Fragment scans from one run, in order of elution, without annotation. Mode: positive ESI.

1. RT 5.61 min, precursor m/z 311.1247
311.124	100
217.211	39
142.940	34
270.251	33
220.035	33
227.073	31
221.193	31
295.231	30
137.089	28
160.951	27
268.265	25
139.094	24
89.060	23
189.867	22
197.069	22
121.106	21

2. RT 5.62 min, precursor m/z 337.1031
239.196	100
156.078	77
207.169	71
221.119	66
277.177	62
146.086	58
213.166	56
318.230	56
180.102	54
319.163	44
291.184	40
281.063	20

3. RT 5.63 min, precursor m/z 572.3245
289.143	100
290.144	31
311.135	26
120.957	25
323.132	21
208.967	20
438.259	19
210.184	18
307.151	17
383.131	16
142.946	16
287.148	15
125.095	14
201.100	14
190.946	14
257.854	13
541.328	13
295.149	12
216.096	12
257.082	11
119.082	11
306.165	11
312.124	11
220.109	10
291.145	10
499.337	10
513.288	10
474.278	9

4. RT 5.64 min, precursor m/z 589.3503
289.143	100
190.954	42
290.147	40
306.162	36
403.077	25
509.321	25
303.160	23
135.072	23
325.247	23
139.955	22
136.926	21
172.944	20
120.961	20
306.102	19
341.238	19
291.149	19
287.165	18
414.762	18
493.301	18
169.195	18
255.205	18
308.154	18
361.148	18
341.127	17
511.133	17
170.205	16
323.124	16
342.135	16

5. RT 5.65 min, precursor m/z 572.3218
289.144	100
290.149	33
120.955	27
176.793	15
424.224	13
233.189	13
377.143	11
229.097	11
291.133	10
365.293	10
389.194	9
220.880	9
209.919	9
555.349	9
154.938	8
537.358	8
374.219	8
519.364	8
341.106	8
138.967	7
306.179	7
367.233	7
231.136	7
556.262	7
535.364	6
370.303	6
449.214	5
411.304	5

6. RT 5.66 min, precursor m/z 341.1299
341.128	100
136.922	66
227.139	31
154.933	23
253.101	22
155.032	21
307.143	20
339.236	20
156.979	20
255.796	20
190.958	19
123.089	19
125.100	19
323.125	18
306.116	17
264.194	16
240.228	15
324.115	15
187.026	14
295.744	14
325.208	14
181.122	13
258.113	13
297.168	13
172.937	9
323.246	7
325.315	6
280.141	5

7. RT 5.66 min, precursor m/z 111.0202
87.003	100
88.021	99
90.008	96
99.017	87
97.029	71
88.005	69
84.943	63

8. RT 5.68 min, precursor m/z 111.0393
88.023	100
87.001	82
100.012	45
100.030	40
82.019	39
91.023	39
79.014	34
97.029	34
99.011	34
99.096	11
107.848	4

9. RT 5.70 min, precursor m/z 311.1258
311.126	100
142.938	41
245.147	31
293.138	31
169.064	27
99.042	27
260.293	22
123.120	22
294.218	20
142.127	18
280.084	18
309.185	18
277.217	17
295.221	17
269.106	16
173.013	14
268.275	14
263.949	14
269.151	6
213.265	2

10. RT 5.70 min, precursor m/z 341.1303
341.129	100
154.932	67
240.230	43
172.945	32
326.144	32
136.923	31
261.175	31
219.102	28
322.275	27
243.156	26
300.043	25
133.067	24
220.224	24
280.223	23
289.136	23
317.178	23
325.124	23
107.073	22
155.065	22
233.192	22
114.051	20
293.158	20
190.956	20
323.116	20
216.198	19
305.137	17
326.011	16
173.031	10

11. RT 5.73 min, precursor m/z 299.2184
299.219	100
282.275	82
258.278	59
175.150	49
289.142	46
125.055	44
257.016	42
257.102	41
156.089	38
241.136	37
262.246	37
269.797	36
224.026	35
275.254	34
284.302	34
257.243	31
127.078	28
166.132	28
239.233	26
238.216	22
283.177	21
247.212	19
208.235	4

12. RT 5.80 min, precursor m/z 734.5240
734.524	100
133.087	21
717.486	13
104.942	11
194.081	10
697.285	10
177.126	10
89.060	10
177.134	10
656.942	10
175.095	10
731.909	9
131.064	9
621.274	9
276.156	9
318.170	9
678.278	9
215.197	8
259.219	8
513.325	8
446.115	8
542.402	8
446.279	8
592.297	8
732.527	8
159.101	8
375.108	8
177.114	8

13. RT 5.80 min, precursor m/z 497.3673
89.061	100
497.369	99
177.113	85
482.321	60
416.161	55
99.045	52
265.158	51
225.143	45
371.232	45
107.091	44
229.022	43
263.194	43
118.093	42
259.232	42
272.144	42
453.070	41
495.247	40
133.085	40
218.943	40
223.152	40
283.910	39
221.149	38
257.182	38
238.106	37
215.200	36
251.081	35
293.176	35
495.154	35

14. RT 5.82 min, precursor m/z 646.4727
646.471	100
636.388	48
117.092	46
133.085	45
630.444	44
324.212	43
221.137	38
325.703	34
605.368	32
155.104	30
361.947	30
393.808	29
283.187	29
600.234	29
596.344	28
527.346	27
629.444	26
259.229	26
612.215	25
406.172	25
177.116	24
265.165	24
465.072	24
334.196	24
570.271	23
591.093	23
361.232	23
365.871	22

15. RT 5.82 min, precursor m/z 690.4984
690.498	100
673.472	36
127.149	27
243.150	27
117.095	26
223.149	25
131.073	24
417.155	24
133.028	24
611.031	23
133.085	23
135.116	23
649.073	22
102.062	20
257.070	20
160.947	20
542.157	20
145.105	20
282.144	20
561.513	19
391.677	19
177.107	18
400.249	18
519.306	18
175.129	17
294.116	17
653.385	17
134.092	17

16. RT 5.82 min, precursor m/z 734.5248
734.524	100
177.111	50
215.206	39
312.121	35
391.343	34
133.079	29
591.359	28
89.058	27
203.013	27
596.203	27
112.056	27
184.077	27
457.315	27
276.199	26
361.232	26
500.854	26
322.207	26
472.989	26
259.223	25
369.229	25
351.923	25
523.141	25
137.101	24
173.175	23
232.083	23
625.284	23
342.150	23
703.446	23

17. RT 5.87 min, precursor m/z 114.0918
114.091	100
93.504	14

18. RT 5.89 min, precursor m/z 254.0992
172.097	100
125.160	69
254.100	66
111.086	58
212.963	50
217.190	50
151.112	42
193.044	42
194.081	42
219.214	33
135.965	31
219.063	31
227.904	18
230.007	12

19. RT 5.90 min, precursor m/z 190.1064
190.109	100
130.087	49
172.978	41
152.059	40
165.986	38
115.073	36
131.950	36
143.999	33
148.977	33
148.938	31
175.095	29
187.121	28
87.045	25
131.998	25
155.974	22
148.096	20
132.929	18
141.971	16
151.856	13

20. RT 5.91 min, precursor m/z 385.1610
385.164	100
305.262	19
269.252	15
301.198	10
258.221	9
179.026	9
148.162	8
305.216	8
352.217	7
325.150	7
364.200	7
247.009	6
295.112	6
296.955	5
344.714	5
150.014	3
341.128	2
147.087	2

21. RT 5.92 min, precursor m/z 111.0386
97.033	100
79.017	99
87.004	73

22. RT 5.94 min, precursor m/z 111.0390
96.011	100
99.012	81
106.016	72
97.033	71
87.893	69

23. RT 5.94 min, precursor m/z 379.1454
283.224	100
363.183	52
284.227	37
379.142	36
209.059	32
284.282	31
364.189	28
342.212	27
229.142	27
357.843	26
283.026	25
274.220	25
227.129	24
203.123	24
273.179	24
107.073	23
207.218	21
363.260	20
336.223	19
317.029	19
317.202	19
341.125	17
335.214	16
298.241	16
357.152	12
169.962	12
359.251	12
360.243	12

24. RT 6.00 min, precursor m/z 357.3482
296.293	100
357.351	55
269.244	44
261.242	30
294.969	22
311.216	22
174.042	22
121.106	21
263.039	21
212.085	20
252.883	20
217.144	19
335.709	18
139.988	17
175.092	17
201.145	17
155.139	17
171.083	17
195.877	16
297.298	16
187.029	14
270.251	13
273.096	13
163.074	12
252.109	12
327.963	12
341.193	12
355.148	12

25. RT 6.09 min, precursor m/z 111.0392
79.021	100
97.025	94
100.030	84
88.029	67
99.015	64
87.002	13

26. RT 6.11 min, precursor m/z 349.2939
253.211	100
99.118	84
349.293	64
133.086	51
89.065	40
237.082	39
254.212	39
189.008	36
195.120	36
245.091	34
117.056	34
309.356	31
302.068	30
159.103	30
311.184	25
90.066	25
161.113	22
107.073	21
279.180	19
313.292	19
335.305	13

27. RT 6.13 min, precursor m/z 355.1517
355.152	100
296.299	28
313.179	24
330.998	22
124.117	20
353.265	20
145.010	19
339.164	19
336.281	18
142.936	18
148.119	18
165.071	18
271.144	17
200.131	16
331.305	16
337.135	16
279.293	15
249.085	15
243.209	15
273.181	14
95.085	14
162.101	13
321.369	13
335.250	12
313.285	12
351.982	8
136.920	6
297.209	5

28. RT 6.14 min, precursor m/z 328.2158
85.101	100
231.229	56
292.301	40
249.261	39
269.925	39
310.308	39
310.273	37
98.103	34
166.166	32
242.098	32
178.075	31
237.006	31
166.079	30
271.229	30
291.262	30
280.307	30
303.282	30
313.183	30
163.107	28
195.124	28
248.253	28
285.278	28
313.214	28
237.110	27
234.037	26
150.092	25
233.238	24
296.295	23

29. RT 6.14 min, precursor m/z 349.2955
253.215	100
254.218	77
96.091	67
195.129	67
212.859	66
190.061	62
331.305	51
172.096	45
292.148	45
330.264	44
260.158	42
277.092	41
266.198	37
241.155	36
333.181	35
291.252	31
253.253	29
170.102	16

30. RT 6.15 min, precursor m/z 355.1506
355.150	100
142.941	39
296.292	37
155.114	24
317.068	21
332.312	19
336.299	19
275.251	18
186.187	17
293.087	17
177.163	17
245.228	16
275.875	16
331.219	15
319.135	15
337.383	15
125.069	14
210.101	14
137.096	14
185.128	14
147.119	14
193.102	14
195.107	13
262.221	13
353.266	13
353.203	12
166.091	12
307.816	11

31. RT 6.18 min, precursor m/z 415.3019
415.305	100
295.264	62
239.137	19
367.180	18
391.311	18
117.937	17
227.098	16
413.395	16
232.125	16
413.686	15
239.097	15
297.171	15
331.005	15
356.153	15
281.243	14
113.962	14
251.201	14
298.159	13
339.306	13
296.270	13
198.072	12
334.214	12
413.274	12
143.065	12
231.136	11
405.307	11
368.740	11
301.060	11

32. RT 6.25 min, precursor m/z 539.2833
459.327	100
460.332	48
268.109	27
129.055	19
367.238	18
254.092	17
199.129	16
172.093	16
498.472	15
458.072	15
163.069	14
415.314	14
395.479	14
186.112	14
295.098	14
269.141	14
528.990	14
539.288	13
507.499	13
293.213	13
339.160	13
430.244	13
537.342	13
208.086	12
296.243	12
343.221	12
439.164	12
177.105	12

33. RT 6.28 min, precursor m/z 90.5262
79.018	100
88.023	65

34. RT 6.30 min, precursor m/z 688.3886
591.406	100
592.411	29
593.412	19
227.198	5
586.451	5
200.140	5
607.400	5
189.042	5
323.227	5
561.993	4
201.168	4
225.158	4
161.131	4
671.363	4
673.451	4
401.235	4
634.404	4

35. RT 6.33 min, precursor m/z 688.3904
591.409	100
592.404	31
181.002	12
608.384	11
121.103	11
473.512	11
444.282	10
547.432	10
573.403	10
254.146	10
464.082	10
256.891	9
256.926	9
587.560	9
313.109	9
631.403	9
416.234	9
386.227	9
611.428	9
630.220	9
330.341	8
441.090	8
607.448	8
686.888	8
607.365	8
415.208	8
277.092	8
592.458	8

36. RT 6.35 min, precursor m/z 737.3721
737.372	100
365.134	21
534.459	20
441.287	17
175.111	16
395.269	16
412.168	16
377.200	15
399.176	15
574.355	15
617.417	15
735.466	14
490.093	14
394.329	13
261.172	13
301.215	13
321.202	13
319.217	12
208.999	12
400.189	12
421.315	12
470.105	12
308.102	12
393.213	12
677.449	12
735.317	12
381.165	11
615.091	11

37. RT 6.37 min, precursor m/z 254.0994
254.099	100
172.095	67
252.276	31
199.165	31
217.202	31
166.076	30
239.168	27
243.107	27
237.221	27
178.996	26
179.137	25
219.214	25
153.162	24
242.135	24
169.164	22
129.089	22
205.114	21
231.930	21
194.084	20
212.022	17
207.204	17
237.116	17
235.968	16
210.845	14
238.213	12
136.114	9
236.052	8
111.115	5

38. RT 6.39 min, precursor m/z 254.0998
254.097	100
172.093	61
81.066	33
121.097	33
186.126	32
87.041	30
181.160	27
195.171	27
182.156	27
135.116	26
153.125	25
173.099	25
236.210	24
176.004	22
237.214	22
121.029	21
127.127	21
219.218	21
222.131	20
213.184	19
235.206	18
239.097	18
151.146	16
213.919	14
111.117	14

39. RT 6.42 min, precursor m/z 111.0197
100.028	100
97.028	69
99.013	69
88.021	67

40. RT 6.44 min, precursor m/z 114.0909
114.091	100
111.510	7

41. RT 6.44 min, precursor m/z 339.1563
339.155	100
142.940	27
147.114	22
296.295	21
267.237	21
337.230	18
144.940	16
320.287	16
149.113	16
299.279	16
271.164	15
243.175	14
117.015	12
279.220	12
277.184	11
247.078	11
324.320	11
335.057	7
293.254	6

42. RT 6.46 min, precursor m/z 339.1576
339.158	100
142.939	57
221.983	29
234.040	26
229.097	24
114.094	23
337.233	23
163.049	22
322.197	21
301.150	18
107.083	17
250.121	17
332.740	17
296.295	17
319.171	16
321.273	15
243.212	14
337.098	12
244.115	8
298.894	2

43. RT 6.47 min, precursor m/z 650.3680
339.157	100
340.158	44
357.167	27
341.151	23
385.289	21
534.321	17
319.178	16
351.244	16
355.137	16
397.248	16
454.094	15
111.113	14
268.265	13
178.131	13
292.891	13
337.109	13
441.274	13
437.196	12
144.931	12
190.959	12
227.125	12
341.272	11
258.868	11
548.694	11
318.177	11
251.078	10
388.775	10
142.956	10

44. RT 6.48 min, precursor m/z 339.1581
339.158	100
291.333	23
259.245	16
337.106	15
227.017	15
258.254	14
243.135	13
293.043	12
318.227	11
158.807	10
319.171	9
142.944	9
301.143	9

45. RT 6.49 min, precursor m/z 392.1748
369.161	100
149.025	86
136.920	57
104.068	46
370.160	44
154.929	42
134.094	38
167.028	38
388.171	37
279.170	37
85.105	36
353.151	35
371.195	34
190.964	33
312.803	33
243.240	31
181.085	29
177.110	27
312.258	27
287.188	27
351.155	27
375.277	26
219.962	25
225.065	25
333.153	24
229.947	22
387.168	22
195.126	20

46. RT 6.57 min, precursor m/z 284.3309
284.331	100
260.963	7
235.075	5
149.139	5
167.143	5
85.099	4
276.014	4
248.245	4
88.881	4
263.097	4
267.182	4
213.187	3
247.222	3
282.184	3
125.095	3
264.230	3
227.194	2
244.118	2

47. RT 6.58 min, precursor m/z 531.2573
531.257	100
141.879	15
451.300	13
254.901	13
161.114	11
411.312	11
287.168	10
257.242	10
353.229	9
439.884	9
381.150	9
511.233	9
254.104	9
511.368	9
513.357	8
436.215	8
339.149	8
433.938	8
282.007	7
413.367	7
233.894	7
247.209	7
363.264	7
452.405	7
529.356	7
453.395	6
527.793	6
239.134	6

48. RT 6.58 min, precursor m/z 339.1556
339.154	100
142.935	33
189.133	22
337.230	21
295.235	21
305.237	21
233.120	20
105.073	20
123.089	18
264.986	18
251.106	18
298.053	17
323.296	17
320.151	17
324.047	17
337.276	15
238.081	14
130.082	12
113.096	6

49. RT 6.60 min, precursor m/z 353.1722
353.173	100
331.297	57
125.075	43
144.935	43
99.060	42
127.055	42
286.865	41
184.172	36
195.099	34
254.970	34
351.214	30
98.068	30
115.056	30
269.200	29
142.935	27
289.213	26
313.200	25
259.174	21
325.882	20
252.125	17
325.272	11
335.236	11

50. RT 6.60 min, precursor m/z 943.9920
944.001	100
377.251	53
356.213	48
883.401	47
196.099	46
943.990	46
297.271	46
530.926	45
159.116	44
635.380	43
576.377	39
344.839	37
465.342	37
617.094	36
442.494	35
475.781	35
687.190	34
725.057	34
531.253	33
601.115	33
301.964	31
474.347	31
577.107	31
575.278	30
517.364	29
637.296	29
825.516	29
459.238	27

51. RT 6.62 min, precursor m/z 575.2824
575.281	100
455.336	10
346.096	8
87.051	7
408.708	7
407.275	7
470.877	6
125.091	6
514.019	6
90.070	6
243.159	6
309.133	6
456.338	6
239.082	6
161.133	5
357.817	5
123.063	5
177.118	5
221.081	5
537.349	5
291.232	5
133.083	5
474.274	5
572.365	5
75.047	5
275.185	5
347.325	5
349.012	5

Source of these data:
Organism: Homo sapiens
Instrument: maXis
Sample: method: C18 positive ESI, maXis Q-TOF; clinical group: healthy; material: skin swab, Face; time: week 0; treatment: personal products before study
Title: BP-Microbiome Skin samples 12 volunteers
